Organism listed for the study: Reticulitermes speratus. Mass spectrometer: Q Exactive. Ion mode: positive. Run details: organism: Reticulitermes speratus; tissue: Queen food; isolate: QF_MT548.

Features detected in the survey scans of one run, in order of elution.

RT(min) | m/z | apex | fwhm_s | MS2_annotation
24.40 | 644.4292 | 4.2e5 | 12 |
24.40 | 665.3585 | 3.0e5 | 14 |
24.43 | 649.3845 | 1.6e5 | 12 |
24.45 | 340.3938 | 4.7e6 | 18 | C23H50N+
24.45 | 354.4094 | 3.5e6 | 28 |
24.45 | 326.3779 | 2.3e5 | 13 |
24.49 | 702.2140 | 1.4e5 | 11 |
24.52 | 379.0136 | 2.5e5 | 14 |
24.55 | 473.3181 | 3.8e5 | 10 |
24.55 | 490.3447 | 2.5e5 | 10 |
24.68 | 382.4408 | 2.0e5 | 14 |
24.71 | 312.3259 | 1.5e5 | 10 |
24.90 | 644.4295 | 2.6e5 | 11 |
25.05 | 336.3261 | 1.4e5 | 12 |
25.13 | 328.9152 | 5.2e5 | 8 |
25.13 | 360.9906 | 3.9e5 | 8 |
25.13 | 268.8547 | 1.8e5 | 8 |
25.13 | 355.8764 | 1.7e5 | 8 |
25.24 | 646.4450 | 1.7e6 | 9 |
25.24 | 667.3742 | 1.1e6 | 9 |
25.24 | 651.4002 | 8.0e5 | 9 |
25.24 | 413.3779 | 1.7e5 | 9 | C29H49O+
25.35 | 379.0136 | 3.8e5 | 7 |
25.73 | 312.3259 | 2.2e5 | 11 |
25.76 | 573.9005 | 3.1e6 | 10 |
25.76 | 555.8540 | 3.1e6 | 12 |
25.76 | 379.0135 | 2.9e5 | 7 |
25.76 | 488.3948 | 1.6e5 | 14 |
25.76 | 424.4876 | 1.4e5 | 10 |
25.93 | 304.2629 | 1.7e5 | 153 |
25.99 | 338.3419 | 8.2e7 | 12 |
25.99 | 675.6767 | 8.3e6 | 8 |
25.99 | 355.3682 | 3.5e6 | 12 |
25.99 | 321.3152 | 7.8e5 | 10 | C22H41O+
25.99 | 376.2976 | 3.8e5 | 12 |
25.99 | 438.2664 | 3.5e5 | 12 |
25.99 | 497.3164 | 2.3e5 | 12 |
25.99 | 360.3233 | 1.9e5 | 12 |
25.99 | 422.2941 | 1.4e5 | 9 |
26.02 | 304.2146 | 2.4e5 | 20 |
26.02 | 338.4087 | 1.9e5 | 12 |
26.02 | 467.8029 | 1.4e5 | 12 |
26.06 | 379.0137 | 4.6e5 | 9 |
26.06 | 362.9909 | 1.4e5 | 11 |
26.24 | 457.2716 | 2.1e5 | 23 |
26.27 | 419.3157 | 7.2e5 | 64 |
26.30 | 312.3258 | 1.6e6 | 10 |
26.64 | 328.9151 | 1.5e5 | 10 |
26.67 | 379.0137 | 8.9e5 | 6 |
26.67 | 378.9780 | 3.3e5 | 10 |
26.67 | 362.9909 | 2.6e5 | 8 |
26.67 | 393.0656 | 2.0e5 | 12 |
26.67 | 467.8024 | 1.8e5 | 8 |
26.67 | 304.2152 | 1.6e5 | 129 |
26.70 | 338.3417 | 5.5e5 | 12 |
26.88 | 379.0136 | 3.8e5 | 7 |
26.88 | 378.9779 | 1.6e5 | 16 |
26.95 | 326.3418 | 1.7e5 | 11 |
27.01 | 379.0136 | 4.1e5 | 8 |
27.30 | 379.0136 | 2.4e5 | 7 |
28.04 | 801.5531 | 5.0e5 | 11 |
28.04 | 822.4824 | 2.5e5 | 11 |
28.28 | 379.0136 | 3.6e5 | 7 |
28.38 | 673.5284 | 1.6e5 | 12 | SM 32:2;O2, C37H73N2O6P [M+H]+
28.41 | 452.5191 | 4.0e5 | 10 |
28.69 | 485.3031 | 2.1e5 | 11 |
28.72 | 447.3470 | 5.6e5 | 13 |
28.97 | 379.0137 | 4.4e5 | 9 |
28.97 | 378.9780 | 1.4e5 | 11 |
29.07 | 323.3418 | 1.4e5 | 10 |
29.12 | 444.4050 | 1.6e7 | 10 |
29.12 | 427.3783 | 8.7e6 | 10 | C26H51O4+
29.12 | 465.3340 | 3.9e6 | 10 |
29.12 | 449.3600 | 1.3e6 | 10 |
29.21 | 304.2146 | 2.1e5 | 35 |
29.24 | 462.1468 | 3.4e7 | 12 |
29.24 | 445.1201 | 4.9e6 | 10 |
29.24 | 429.0886 | 4.1e5 | 10 |
29.27 | 379.0135 | 1.4e6 | 8 |
29.27 | 572.1536 | 8.2e5 | 10 |
29.27 | 466.1399 | 8.0e5 | 10 |
29.27 | 243.0192 | 4.2e5 | 8 |
29.27 | 262.0500 | 3.1e5 | 8 |
29.27 | 494.8107 | 2.3e5 | 8 |
29.27 | 467.8019 | 2.3e5 | 8 |
29.27 | 362.9909 | 2.0e5 | 8 |
29.27 | 489.1464 | 1.8e5 | 14 |
29.27 | 392.9934 | 1.5e5 | 10 |
29.31 | 447.3469 | 5.4e6 | 10 |
29.31 | 485.3027 | 1.9e6 | 10 |
29.31 | 469.3282 | 4.5e5 | 10 |
29.31 | 593.0831 | 3.1e5 | 12 |
29.34 | 340.3573 | 6.3e5 | 12 |
29.40 | 366.3730 | 1.6e6 | 12 |
29.43 | 675.5439 | 1.9e5 | 14 | SM 32:1;O2, C37H75N2O6P [M+H]+
29.51 | 368.3523 | 5.5e5 | 11 | C23H46NO2+
29.54 | 360.9906 | 2.3e5 | 9 |
29.54 | 328.9151 | 2.0e5 | 9 |
29.54 | 320.8687 | 2.0e5 | 60 |
29.54 | 336.8425 | 1.9e5 | 14 |
